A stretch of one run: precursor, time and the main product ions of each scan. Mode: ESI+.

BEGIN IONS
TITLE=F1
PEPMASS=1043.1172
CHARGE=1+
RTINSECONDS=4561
104.8922 55
106.9494 51
121.9547 54
130.0594 50
243.1728 63
250.1308 54
325.7915 60
565.2813 55
579.9031 58
685.1566 51
688.6557 54
823.1603 62
854.6096 54
1025.1100 100
END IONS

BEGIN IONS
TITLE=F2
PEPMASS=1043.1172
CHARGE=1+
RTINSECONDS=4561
566.7990 3
955.0367 3
964.1691 3
969.3300 9
983.2115 4
985.2848 3
990.2700 15
999.3998 2
1007.3000 10
1008.2870 100
1009.3119 4
1013.4297 5
1025.2318 54
1026.2708 97
END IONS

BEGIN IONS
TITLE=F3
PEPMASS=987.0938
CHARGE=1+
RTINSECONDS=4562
95.0861 4
97.1013 7
109.1012 3
111.1168 6
113.8538 3
129.8821 2
131.9931 3
300.3268 6
321.7785 2
347.0298 2
424.0876 2
646.6783 3
969.0684 7
987.0812 100
END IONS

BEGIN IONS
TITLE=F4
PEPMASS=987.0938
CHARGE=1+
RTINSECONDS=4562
309.2873 3
688.8199 3
689.7981 3
927.1052 4
928.1001 5
929.1879 6
941.4464 5
943.4100 3
951.1337 7
952.1917 11
968.2747 24
969.2632 67
970.2001 100
971.0626 3
END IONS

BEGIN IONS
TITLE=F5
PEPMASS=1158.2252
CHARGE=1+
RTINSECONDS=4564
877.8408 13
902.3562 15
908.7035 9
1011.5513 14
1075.1339 10
1097.4370 11
1099.2244 21
1100.0715 25
1101.4812 11
1102.2467 8
1103.2039 68
1129.4785 9
1141.3472 100
1142.2927 19
END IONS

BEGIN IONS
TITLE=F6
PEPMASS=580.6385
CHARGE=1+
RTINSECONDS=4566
562.7599 100
563.7714 58
END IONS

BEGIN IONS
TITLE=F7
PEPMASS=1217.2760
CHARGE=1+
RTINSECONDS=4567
467.6608 6
484.7097 5
527.4483 7
552.6033 9
567.8367 5
608.6714 19
609.6754 20
664.7292 10
665.7350 15
685.1508 5
1105.0311 29
1161.0746 10
1199.2576 6
1217.2686 100
END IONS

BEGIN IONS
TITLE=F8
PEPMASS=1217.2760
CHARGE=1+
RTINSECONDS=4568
552.8480 6
553.7964 3
580.8225 3
608.7992 17
609.7840 11
637.9298 3
664.9011 8
665.8828 8
1105.2543 11
1160.3228 6
1161.2886 100
1162.5477 3
1199.4716 11
1200.3923 4
END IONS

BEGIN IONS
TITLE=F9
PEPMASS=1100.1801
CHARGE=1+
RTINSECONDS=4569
606.8625 13
1025.9270 6
1038.2906 8
1039.3967 5
1040.7733 13
1044.0887 16
1047.4045 7
1055.4823 7
1056.3496 8
1064.2253 6
1065.3177 31
1068.4421 5
1082.1924 100
1083.3121 56
END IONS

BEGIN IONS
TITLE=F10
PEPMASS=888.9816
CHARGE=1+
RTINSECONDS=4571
268.3000 1
272.2949 3
282.3155 1
296.3314 2
300.3261 10
310.3471 1
324.3625 2
328.3575 10
338.3782 2
352.3939 4
356.3889 16
870.9729 4
888.9834 100
END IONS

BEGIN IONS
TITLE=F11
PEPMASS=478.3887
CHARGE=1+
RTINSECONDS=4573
123.1512 7
366.4237 6
405.4841 10
418.3267 9
419.2833 11
420.3718 19
433.5023 39
436.3692 13
437.3004 7
443.4141 25
459.5006 29
460.4826 100
461.4044 53
469.9644 9
END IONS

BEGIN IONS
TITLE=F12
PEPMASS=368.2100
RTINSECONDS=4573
86.0932 2
115.1546 1
132.1163 100
293.1831 1
308.2549 6
312.3526 1
322.2566 1
323.3600 1
324.3729 1
326.3710 2
331.8333 2
333.3862 1
350.3170 19
351.2055 4
END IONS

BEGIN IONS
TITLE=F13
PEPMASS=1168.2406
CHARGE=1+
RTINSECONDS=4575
1065.2618 5
1109.4023 7
1113.3528 20
1122.4050 100
1123.4197 7
1124.3115 3
1125.7760 3
1126.5564 3
1132.8397 5
1133.4589 3
1134.7388 6
1141.3979 4
1151.3566 54
1152.2019 18
END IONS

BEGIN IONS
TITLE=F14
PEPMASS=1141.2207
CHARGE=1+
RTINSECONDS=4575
106.9116 37
128.0735 37
203.9053 31
260.7417 41
321.2323 31
364.3681 31
447.7282 38
507.9363 43
508.7271 31
678.4924 42
705.8820 32
768.5573 35
1085.0872 100
1123.2100 56
END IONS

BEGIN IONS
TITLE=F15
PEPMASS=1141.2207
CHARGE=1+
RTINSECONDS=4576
857.1768 6
1082.3862 5
1083.3197 9
1084.2845 5
1085.3174 37
1095.3765 8
1105.5782 5
1106.4951 10
1107.4266 4
1109.3131 5
1111.6487 7
1113.5223 5
1123.4553 100
1124.4047 17
END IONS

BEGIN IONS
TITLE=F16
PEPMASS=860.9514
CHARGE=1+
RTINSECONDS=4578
272.2947 1
282.3159 2
296.3312 6
300.3262 23
324.3627 1
328.3577 2
338.3781 2
352.3938 3
356.3891 13
842.9424 4
860.9525 100
END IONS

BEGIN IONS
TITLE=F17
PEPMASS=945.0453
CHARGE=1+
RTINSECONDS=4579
604.7703 3
622.9343 3
632.9835 2
645.8054 2
885.1360 2
885.8094 2
886.5232 3
889.0708 2
900.0312 3
909.1494 2
915.1388 2
926.2955 11
927.2224 49
928.1532 100
END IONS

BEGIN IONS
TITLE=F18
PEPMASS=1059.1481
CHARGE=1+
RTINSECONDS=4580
130.1684 3
145.1021 3
149.0592 3
173.0960 28
184.0732 20
201.1273 100
219.1383 8
362.8273 3
380.6676 3
691.2197 3
699.6577 3
756.2789 3
960.1614 4
1059.1372 8
END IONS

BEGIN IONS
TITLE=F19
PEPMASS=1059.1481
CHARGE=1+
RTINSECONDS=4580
807.5044 1
1000.2052 1
1007.2246 2
1025.3093 4
1029.8336 1
1042.3624 16
1043.3075 100
1044.1823 2
END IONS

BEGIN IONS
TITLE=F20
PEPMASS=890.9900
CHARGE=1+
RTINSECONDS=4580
272.2951 5
296.3313 3
300.3262 14
301.3297 9
324.3626 3
328.3578 12
329.3609 9
352.3938 4
353.3974 4
356.3890 19
357.3921 16
871.9767 6
872.9797 5
890.9913 100
END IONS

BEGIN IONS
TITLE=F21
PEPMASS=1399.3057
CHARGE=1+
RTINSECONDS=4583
324.7166 9
449.5374 9
463.4070 9
619.7725 9
779.0565 6
1062.1526 8
1097.2448 6
1114.7026 9
1165.4061 6
1245.3044 7
1342.4884 13
1358.8263 7
1368.3252 6
1383.4430 100
END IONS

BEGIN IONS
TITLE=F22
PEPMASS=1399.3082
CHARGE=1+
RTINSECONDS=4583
483.7998 12
669.8767 11
750.0536 18
818.0380 13
954.2190 13
959.9739 12
968.2335 11
970.0974 12
1090.3108 12
1158.2390 10
1343.6355 19
1380.5479 22
1381.9142 32
1382.5920 100
END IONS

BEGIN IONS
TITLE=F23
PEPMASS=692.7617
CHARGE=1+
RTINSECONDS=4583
492.7757 4
520.7126 17
522.8419 6
538.7401 5
674.9448 100
675.9298 63
END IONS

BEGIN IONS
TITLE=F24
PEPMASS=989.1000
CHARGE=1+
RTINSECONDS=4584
111.1162 39
122.9103 27
124.1137 28
132.0157 27
190.8416 31
208.9199 32
254.3081 29
312.7443 27
356.3858 52
431.2262 28
501.8723 30
890.9460 100
891.9365 60
923.3850 33
END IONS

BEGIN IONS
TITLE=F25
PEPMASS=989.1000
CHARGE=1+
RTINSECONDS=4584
253.1964 3
859.2061 4
860.3123 3
891.1643 7
892.1149 3
929.2609 3
930.3934 3
932.0085 3
944.3567 6
953.1028 4
954.0457 6
970.3649 17
971.3290 64
972.2122 100
END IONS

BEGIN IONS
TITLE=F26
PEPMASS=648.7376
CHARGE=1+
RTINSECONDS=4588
340.3946 1
648.7366 100
END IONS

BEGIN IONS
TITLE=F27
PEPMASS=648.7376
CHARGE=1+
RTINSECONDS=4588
630.7997 100
END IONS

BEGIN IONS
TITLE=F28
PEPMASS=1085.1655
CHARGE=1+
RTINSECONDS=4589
538.7657 3
833.3342 2
834.1592 2
974.3146 2
1012.4207 5
1025.6948 3
1028.1699 3
1030.2866 2
1033.3477 13
1051.3539 100
1056.4614 3
1067.6520 6
1068.3845 26
1069.3239 48
END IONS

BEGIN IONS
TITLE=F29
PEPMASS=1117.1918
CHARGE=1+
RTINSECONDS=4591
624.8422 18
793.9335 16
833.0476 17
864.4312 33
880.7417 18
1019.5111 17
1038.4738 31
1057.0750 26
1059.2122 17
1061.5659 36
1079.5599 19
1088.5735 21
1099.4138 100
1100.3180 35
END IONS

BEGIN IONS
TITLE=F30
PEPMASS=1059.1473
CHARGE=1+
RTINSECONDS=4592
106.9524 12
167.9826 11
184.0733 100
189.1393 15
201.1272 40
243.8792 11
262.2174 12
432.4438 12
489.9196 15
629.2268 11
670.3802 12
794.2618 15
801.7619 14
1059.1425 61
END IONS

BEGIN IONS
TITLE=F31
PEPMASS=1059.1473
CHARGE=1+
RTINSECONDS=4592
971.0872 1
1006.3721 2
1024.3958 2
1040.5283 2
1041.2847 6
1042.2650 100
END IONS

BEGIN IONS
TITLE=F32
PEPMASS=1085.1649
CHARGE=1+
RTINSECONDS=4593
102.0578 7
106.9163 7
115.8954 6
136.0754 7
184.0731 100
225.0032 6
243.1743 12
324.3600 7
527.0932 6
538.5839 8
695.7316 7
720.0387 7
830.5365 8
1067.1787 7
END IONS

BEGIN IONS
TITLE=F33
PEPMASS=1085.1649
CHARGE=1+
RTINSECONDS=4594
538.7644 3
832.7365 2
992.2247 2
1011.2888 4
1025.0381 4
1027.3572 2
1032.3568 12
1038.7804 2
1049.6328 12
1050.3297 100
1051.3904 3
1066.7321 9
1067.4132 27
1068.3376 56
END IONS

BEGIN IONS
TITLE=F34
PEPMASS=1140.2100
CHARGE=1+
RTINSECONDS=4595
500.5939 3
802.1005 4
1000.1552 4
1048.1860 4
1080.4100 7
1082.1791 5
1083.3636 6
1084.3359 36
1105.3762 5
1108.4312 4
1112.4181 4
1121.7993 6
1122.4083 100
1123.4539 21
END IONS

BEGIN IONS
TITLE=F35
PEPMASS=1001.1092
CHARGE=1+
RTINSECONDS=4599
645.8769 4
676.8988 5
846.9805 5
888.2515 7
903.2216 9
913.0751 4
940.8285 11
941.7101 9
955.3505 7
965.1935 8
966.3577 18
971.0254 17
983.1332 100
984.2494 72
END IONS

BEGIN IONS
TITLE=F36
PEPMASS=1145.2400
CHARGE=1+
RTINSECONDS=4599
157.9983 83
170.0817 88
189.8444 73
294.2899 85
351.7519 79
369.3088 92
513.0187 74
712.8497 82
713.1956 79
766.6797 86
782.7106 94
804.2007 79
925.5987 100
1105.0215 89
END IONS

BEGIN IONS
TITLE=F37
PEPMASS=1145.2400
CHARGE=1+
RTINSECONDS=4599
593.6766 7
607.9662 7
833.6929 8
892.5653 33
1004.2031 9
1080.2432 7
1085.6646 10
1089.2114 34
1090.2770 39
1098.3405 7
1109.3801 8
1113.5875 10
1127.4507 100
1128.4264 22
END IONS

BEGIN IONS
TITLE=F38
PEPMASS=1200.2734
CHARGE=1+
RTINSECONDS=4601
624.6996 12
639.8910 16
945.6810 10
959.9871 14
1142.0897 10
1143.3951 17
1144.3148 9
1145.3456 76
1146.5935 13
1157.4343 16
1166.3495 20
1171.4180 9
1183.3575 100
1184.4402 23
END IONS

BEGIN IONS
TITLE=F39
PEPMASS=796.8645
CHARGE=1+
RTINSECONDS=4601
132.1380 1
184.0731 1
227.1999 1
664.7331 1
665.7357 8
796.8628 100
END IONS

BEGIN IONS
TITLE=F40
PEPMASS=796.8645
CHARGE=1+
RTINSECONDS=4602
523.6101 4
537.6137 1
551.5817 2
655.5914 2
664.9120 19
665.8633 100
666.4736 4
778.8522 3
779.8804 1
END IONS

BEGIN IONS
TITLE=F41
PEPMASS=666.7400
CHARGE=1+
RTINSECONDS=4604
647.9635 33
648.9316 5
666.7303 100
END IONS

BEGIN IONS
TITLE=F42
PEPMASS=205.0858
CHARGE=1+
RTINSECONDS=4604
104.1223 13
129.1023 3
130.0728 5
133.0643 3
147.1382 16
149.1191 100
149.8655 3
163.0689 96
164.0038 20
170.1516 4
189.1855 7
END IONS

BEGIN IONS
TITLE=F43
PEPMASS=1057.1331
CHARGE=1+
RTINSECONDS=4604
97.9225 29
100.8624 33
112.8602 27
161.0822 27
184.0736 100
338.7298 26
405.0314 29
450.0410 28
621.6637 35
665.7338 31
736.6769 28
827.7585 27
829.4765 32
846.3796 30
END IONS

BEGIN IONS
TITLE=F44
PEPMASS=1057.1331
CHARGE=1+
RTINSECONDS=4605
997.3821 1
1004.2511 1
1022.2543 5
1038.3503 2
1039.2963 11
1040.2860 100
1041.2588 2
END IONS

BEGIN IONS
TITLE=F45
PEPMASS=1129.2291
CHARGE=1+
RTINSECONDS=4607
634.9425 16
695.6315 10
789.1272 8
830.1188 12
919.3010 8
1031.4253 10
1055.5664 11
1065.4142 10
1073.2793 15
1081.3763 10
1085.4312 11
1087.3185 8
1099.4827 9
1111.4053 100
END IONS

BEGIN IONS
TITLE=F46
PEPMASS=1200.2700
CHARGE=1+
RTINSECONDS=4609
638.5299 15
639.6805 24
914.8765 11
944.2545 32
958.6697 12
1078.1469 14
1098.2090 12
1140.2831 23
1143.0864 11
1144.2885 59
1164.5150 11
1165.4338 11
1182.5137 100
1183.5651 28
END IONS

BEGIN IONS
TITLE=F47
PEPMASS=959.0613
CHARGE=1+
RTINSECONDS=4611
271.7703 2
300.3244 2
328.3576 2
352.3930 13
618.6784 2
632.7036 5
646.7224 57
647.7274 15
650.7220 5
938.2870 2
941.0529 23
942.0570 9
953.4891 2
959.0641 100
END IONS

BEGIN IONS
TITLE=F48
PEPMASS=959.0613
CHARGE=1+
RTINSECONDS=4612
646.8573 19
647.8838 7
899.2039 5
900.9072 4
924.0942 3
927.4690 2
941.1519 70
942.2111 100
END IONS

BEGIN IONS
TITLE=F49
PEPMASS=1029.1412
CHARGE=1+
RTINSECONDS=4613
99.1085 3
184.0746 4
202.7885 4
284.9783 4
300.3292 5
374.1787 4
426.6917 4
444.5410 3
534.7954 3
572.2483 3
603.0207 3
747.3244 3
1011.1055 4
1029.1323 100
END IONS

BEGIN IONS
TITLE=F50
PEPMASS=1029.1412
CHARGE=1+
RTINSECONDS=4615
237.1507 4
370.4408 6
636.2213 3
689.1289 6
829.5339 3
912.2933 4
968.8217 8
969.9419 7
993.3925 4
994.1880 7
999.5250 11
1011.2031 98
1012.2136 100
1020.4572 9
END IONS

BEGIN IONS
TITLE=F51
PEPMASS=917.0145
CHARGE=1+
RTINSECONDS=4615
282.3153 1
296.3310 3
300.3259 13
328.3571 1
338.3781 4
352.3936 6
356.3887 28
357.3912 1
899.0037 4
917.0153 100
END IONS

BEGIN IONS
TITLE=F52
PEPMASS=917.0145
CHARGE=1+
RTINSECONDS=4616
300.3122 31
356.4287 100
357.3284 9
898.3325 6
899.1913 95
900.1573 44
END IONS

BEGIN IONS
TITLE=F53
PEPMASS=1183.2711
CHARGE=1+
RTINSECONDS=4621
835.7781 7
870.0601 6
912.9585 6
915.2106 5
964.3765 5
1098.9038 7
1123.3021 6
1126.1080 11
1127.4940 36
1128.4082 7
1136.7272 5
1148.4493 7
1151.6101 7
1165.4786 100
END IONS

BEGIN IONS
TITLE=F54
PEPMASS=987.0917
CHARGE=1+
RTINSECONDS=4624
660.9083 2
674.8142 4
676.0073 3
925.1710 2
926.9109 3
928.7439 3
941.3243 4
944.9343 2
952.2028 6
956.4113 2
968.5967 13
969.4358 52
970.2866 100
971.0530 4
END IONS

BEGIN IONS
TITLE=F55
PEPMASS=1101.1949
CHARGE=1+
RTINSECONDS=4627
606.9802 1
1042.0363 1
1048.4044 2
1065.4143 1
1066.4512 6
1082.5167 2
1083.5112 8
1084.3646 100
1085.3335 2
END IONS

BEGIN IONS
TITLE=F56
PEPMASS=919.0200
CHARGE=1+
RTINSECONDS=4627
296.3314 5
297.3350 3
300.3262 21
301.3297 13
338.3782 5
339.3817 3
352.3940 9
353.3977 7
356.3892 39
357.3922 29
358.3950 4
900.0090 9
901.0125 4
919.0231 100
END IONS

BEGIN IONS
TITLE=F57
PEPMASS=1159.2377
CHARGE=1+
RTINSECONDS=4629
594.8149 13
712.8138 12
1025.0826 18
1073.3107 13
1074.3113 12
1090.3259 12
1101.2542 29
1106.4753 15
1113.1505 12
1115.3284 35
1123.3146 21
1127.3992 12
1141.4161 100
1142.4073 62
END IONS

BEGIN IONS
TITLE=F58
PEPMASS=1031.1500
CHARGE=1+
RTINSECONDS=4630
103.0736 23
184.0733 100
275.1435 20
357.4138 18
359.4283 19
360.9699 21
372.8290 20
409.7507 19
515.9509 21
549.2291 20
757.9526 22
799.3770 20
932.9913 69
934.0052 27
END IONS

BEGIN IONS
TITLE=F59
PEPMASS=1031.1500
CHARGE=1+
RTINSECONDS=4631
662.8075 11
790.7858 5
881.6525 7
933.0945 6
934.1067 5
971.1788 9
972.1293 10
985.3694 7
986.3094 5
996.3289 8
1001.2875 18
1012.7205 22
1013.8818 100
1014.7905 7
END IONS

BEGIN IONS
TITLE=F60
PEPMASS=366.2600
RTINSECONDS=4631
96.9372 73
97.1012 80
123.1162 100
163.1093 76
203.0337 67
216.9539 75
223.8438 63
232.0342 66
268.2990 89
END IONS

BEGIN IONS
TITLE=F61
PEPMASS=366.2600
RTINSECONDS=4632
279.2530 7
294.3201 9
305.3130 8
306.2638 14
307.2205 12
308.3076 24
309.1646 18
310.3501 10
324.3676 9
330.2803 10
331.1867 13
348.3850 100
349.3297 70
350.2331 7
END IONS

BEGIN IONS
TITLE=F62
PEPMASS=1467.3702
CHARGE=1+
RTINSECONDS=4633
552.6533 11
708.6934 9
819.0624 9
847.1316 11
861.2362 17
907.9996 11
917.1975 39
1163.2347 9
1382.4507 10
1410.6594 13
1412.6621 15
1432.7340 27
1450.7427 22
1451.5890 100
END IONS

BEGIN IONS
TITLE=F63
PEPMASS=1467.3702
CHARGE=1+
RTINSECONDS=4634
756.1460 12
817.8890 11
880.9816 10
891.0111 20
904.1342 9
905.2899 26
906.0354 26
906.9092 18
1294.4053 12
1393.6650 11
1407.6526 16
1448.7717 25
1449.7294 31
1450.6362 100
END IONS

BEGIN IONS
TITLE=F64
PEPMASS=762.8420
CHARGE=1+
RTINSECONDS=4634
184.0733 30
185.0770 7
186.0777 3
300.3261 2
338.3780 5
356.3888 100
506.5681 1
744.8363 2
762.8447 26
END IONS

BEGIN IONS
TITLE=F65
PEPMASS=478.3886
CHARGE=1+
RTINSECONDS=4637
142.1317 8
337.3210 7
371.2329 6
393.3433 6
415.4042 10
418.3173 8
419.2999 30
420.2141 17
433.3999 42
442.5015 12
459.5289 32
460.4149 100
461.3293 65
462.2635 7
END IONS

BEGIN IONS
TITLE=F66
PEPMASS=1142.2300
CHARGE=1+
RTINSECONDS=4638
571.6194 6
671.9466 5
970.2113 6
1029.2439 9
1044.3344 9
1054.2926 8
1082.0828 15
1086.4293 6
1100.2775 8
1107.4532 10
1119.1703 9
1124.3875 100
1125.2205 16
1140.4741 7
END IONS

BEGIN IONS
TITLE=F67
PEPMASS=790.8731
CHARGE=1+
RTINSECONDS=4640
121.0284 3
184.0732 12
185.0770 2
282.3152 2
300.3258 100
328.3574 1
338.3779 8
534.5975 3
772.8630 3
790.8744 72
END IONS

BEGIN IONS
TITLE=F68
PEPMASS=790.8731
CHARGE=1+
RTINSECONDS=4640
282.3316 2
300.3395 100
338.4196 2
534.7827 2
605.6475 15
730.5764 1
772.9263 11
773.9404 6
END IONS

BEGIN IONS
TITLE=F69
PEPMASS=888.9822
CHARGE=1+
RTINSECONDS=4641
268.2986 1
272.2949 2
282.3148 1
296.3310 2
300.3258 9
310.3461 1
324.3625 2
328.3575 9
338.3781 2
352.3935 3
356.3886 14
870.9731 4
888.9825 100
END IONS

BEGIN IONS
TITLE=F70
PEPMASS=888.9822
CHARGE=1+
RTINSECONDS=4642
296.3435 6
300.3586 24
328.3877 29
356.4345 51
870.3033 8
871.1550 100
872.1608 43
END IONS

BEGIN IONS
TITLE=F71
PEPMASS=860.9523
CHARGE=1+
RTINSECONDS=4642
270.3141 2
272.2946 2
282.3153 11
296.3309 27
300.3258 86
324.3625 3
328.3572 7
338.3774 8
352.3933 17
356.3884 51
548.6138 3
604.6764 3
842.9411 18
860.9513 100
END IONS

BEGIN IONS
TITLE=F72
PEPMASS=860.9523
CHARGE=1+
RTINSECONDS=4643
282.2884 4
296.3357 8
300.3450 52
301.2560 6
356.4159 46
576.8607 5
773.5009 5
843.1035 100
844.0847 42
END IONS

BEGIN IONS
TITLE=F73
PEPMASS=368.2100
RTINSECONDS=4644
132.1665 100
254.1938 1
307.3227 1
308.2044 5
309.2344 2
310.2543 5
311.3248 1
322.3952 1
323.3899 2
325.2989 2
333.3500 1
350.3679 21
351.3273 6
END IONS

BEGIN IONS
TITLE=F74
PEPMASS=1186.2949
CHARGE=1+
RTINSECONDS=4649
608.9055 9
734.8860 10
850.9547 10
1075.2555 11
1127.3123 17
1129.2507 11
1131.2714 20
1132.2977 46
1140.3245 11
1152.2646 10
1155.5076 18
1159.8463 11
1169.4509 100
1170.3131 14
END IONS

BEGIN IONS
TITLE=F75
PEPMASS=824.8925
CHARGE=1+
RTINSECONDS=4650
184.0730 1
693.7657 1
824.8932 100
END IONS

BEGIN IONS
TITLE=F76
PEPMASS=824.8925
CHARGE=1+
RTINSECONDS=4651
537.5468 14
551.5914 100
579.4614 10
693.0090 14
693.8926 98
765.7517 16
806.8834 19
807.8849 17
END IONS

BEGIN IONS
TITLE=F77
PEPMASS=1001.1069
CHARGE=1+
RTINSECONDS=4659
184.0743 4
193.7745 4
254.8027 4
298.3055 5
300.8359 4
305.7279 4
400.1591 4
401.7581 5
677.9754 3
727.4081 4
883.8328 4
893.8722 4
983.0759 7
1001.1015 100
END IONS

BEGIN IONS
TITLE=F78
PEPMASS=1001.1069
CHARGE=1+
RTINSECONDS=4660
717.0293 9
881.3751 7
884.1836 6
919.1489 6
940.9778 12
941.9425 26
943.0403 5
954.1097 8
958.5082 8
965.1151 11
966.3445 6
971.4471 6
983.1456 100
984.1663 73
END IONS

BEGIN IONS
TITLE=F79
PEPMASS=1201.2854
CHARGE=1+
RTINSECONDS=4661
151.0113 57
182.1240 51
252.2064 58
276.2425 55
284.1157 63
358.9226 54
614.5413 100
636.2547 60
693.8096 51
727.8145 59
861.1008 58
1061.9127 62
1109.0962 56
1195.7690 54
END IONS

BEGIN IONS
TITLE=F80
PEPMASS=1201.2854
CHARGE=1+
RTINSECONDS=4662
552.7888 24
580.8534 62
608.8743 20
614.7372 37
639.7916 26
650.9264 40
664.8867 29
1090.4515 26
1142.5389 45
1144.4138 25
1146.3700 53
1149.4579 36
1160.5504 30
1184.4270 100
END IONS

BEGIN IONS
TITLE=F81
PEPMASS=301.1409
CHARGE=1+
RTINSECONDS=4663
240.2319 2
244.1806 2
245.0781 1
277.8255 1
282.3155 2
283.3197 1
301.1411 100
END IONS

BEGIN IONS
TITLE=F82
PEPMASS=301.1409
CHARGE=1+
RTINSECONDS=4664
159.1569 8
161.0813 10
162.1460 8
188.1805 11
201.2191 9
203.1534 11
217.1306 10
241.2240 35
244.2950 26
245.2238 17
255.2778 15
259.2736 11
283.2224 100
284.1971 26
END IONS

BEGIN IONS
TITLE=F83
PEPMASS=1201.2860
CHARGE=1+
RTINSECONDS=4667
521.3484 13
640.8419 7
846.0126 7
886.5536 7
959.1221 8
1075.2704 7
1110.1467 15
1129.6869 10
1136.4998 10
1141.6521 18
1165.4038 13
1169.3851 13
1183.3961 100
1184.1294 31
END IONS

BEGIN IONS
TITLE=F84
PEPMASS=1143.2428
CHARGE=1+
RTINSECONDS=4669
639.5850 10
803.3351 9
845.4071 8
891.7999 38
892.7656 40
1058.7095 9
1059.5629 11
1084.4719 11
1086.5542 15
1091.4570 9
1107.7357 17
1126.5845 100
1127.4043 82
1128.0155 8
END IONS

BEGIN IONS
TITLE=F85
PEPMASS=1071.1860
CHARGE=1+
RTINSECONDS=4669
112.8650 2
156.0571 2
184.0728 6
197.0059 2
211.8629 3
226.2780 3
356.3891 4
450.8823 3
469.0891 3
547.9434 3
821.1510 3
987.0153 3
1053.1787 6
1071.1772 100
END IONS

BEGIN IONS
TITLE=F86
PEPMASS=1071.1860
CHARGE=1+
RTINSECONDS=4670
356.4084 11
727.9725 6
744.7808 9
761.1443 10
816.4034 7
913.6530 8
983.0533 6
1011.0895 11
1012.1531 6
1013.2938 16
1035.2889 8
1052.3058 10
1053.3798 100
1054.3571 74
END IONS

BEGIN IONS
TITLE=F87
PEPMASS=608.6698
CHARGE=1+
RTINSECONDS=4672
296.3852 19
352.4701 25
590.8093 100
591.8251 41
END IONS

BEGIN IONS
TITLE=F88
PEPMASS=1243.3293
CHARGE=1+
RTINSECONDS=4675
416.2774 11
638.7601 11
682.8444 11
709.8670 10
854.0485 10
1132.2972 11
1158.2141 11
1183.4530 31
1184.7219 20
1185.5225 9
1187.4308 38
1225.4109 100
1226.5120 34
1235.1062 11
END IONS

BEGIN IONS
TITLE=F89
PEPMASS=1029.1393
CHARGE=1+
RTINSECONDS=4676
106.9076 3
110.0670 3
154.0134 2
184.0731 7
253.9396 3
296.2687 3
380.9814 2
467.0915 2
467.8556 3
559.0621 3
569.3284 3
774.4507 3
965.8817 3
1029.1315 100
END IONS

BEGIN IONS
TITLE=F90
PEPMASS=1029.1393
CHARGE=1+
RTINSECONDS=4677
677.0854 4
716.9385 5
759.1396 5
943.8684 6
952.9932 4
966.5653 5
969.3704 15
970.2437 7
971.2272 7
983.7125 6
986.3284 5
999.2562 6
1011.2319 100
1012.2865 51
END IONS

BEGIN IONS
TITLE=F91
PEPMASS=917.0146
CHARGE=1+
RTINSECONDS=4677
282.3159 1
296.3313 3
300.3260 11
328.3572 1
338.3776 3
352.3937 5
356.3888 23
899.0031 4
917.0152 100
END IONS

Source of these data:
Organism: Homo sapiens
Acquired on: LTQ Orbitrap Velos
This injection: method: lipidomics LC-MS/MS positive mode, HSS T3 column, LTQ Orbitrap Velos; treatment: mock infection; material: primary human airway epithelial cells; time: 0 h
Data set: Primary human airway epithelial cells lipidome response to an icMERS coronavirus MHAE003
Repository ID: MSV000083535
